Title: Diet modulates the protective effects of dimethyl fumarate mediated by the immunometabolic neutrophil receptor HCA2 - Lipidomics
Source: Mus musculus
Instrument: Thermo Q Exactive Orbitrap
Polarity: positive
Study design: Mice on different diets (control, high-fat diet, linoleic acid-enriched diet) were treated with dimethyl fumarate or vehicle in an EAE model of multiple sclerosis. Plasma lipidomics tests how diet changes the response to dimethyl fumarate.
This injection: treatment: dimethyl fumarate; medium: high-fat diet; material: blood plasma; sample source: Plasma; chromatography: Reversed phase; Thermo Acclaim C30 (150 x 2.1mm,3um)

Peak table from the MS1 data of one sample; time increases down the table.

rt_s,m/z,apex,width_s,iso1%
73,602.6844,9.9e6,5,-
73,437.2320,8.9e6,11,-
73,584.3522,8.7e6,17,75
73,892.5334,8.0e6,18,101
73,529.3084,8.0e6,11,-
73,573.3338,7.9e6,9,-
73,558.6589,6.8e6,14,141
73,914.5462,6.4e6,13,-
73,613.3360,5.8e6,14,-
73,514.9677,5.8e6,6,-
73,730.4313,5.8e6,21,-
73,1106.6442,4.9e6,16,-
73,562.3392,4.8e6,17,48
73,609.3437,4.7e6,6,-
73,1062.6189,3.0e6,21,-
74,814.9451,9.9e6,11,117
74,543.9835,8.8e6,6,84
74,704.8808,8.4e6,17,39
74,525.2836,7.9e6,9,-
74,850.9845,7.7e6,14,102
74,880.9837,7.4e6,9,59
74,481.2574,7.1e6,14,-
74,588.0091,7.0e6,9,-
74,858.9708,5.7e6,14,95
74,1067.5682,5.1e6,15,-
74,754.4206,4.7e6,12,-
74,639.3459,4.1e6,9,-
76,836.9581,9.3e6,14,85
76,993.5262,8.4e6,10,54
76,1567.8255,7.4e6,6,-
76,964.0285,7.0e6,10,-
76,872.9964,6.7e6,11,68
76,675.3823,5.9e6,11,-
76,873.4582,5.8e6,12,-
76,1127.5724,5.6e6,8,-
76,757.3548,5.5e6,8,-
76,569.3102,5.2e6,11,-
76,741.3828,5.0e6,11,-
76,1612.8593,4.9e6,12,-
76,683.3708,4.5e6,12,-
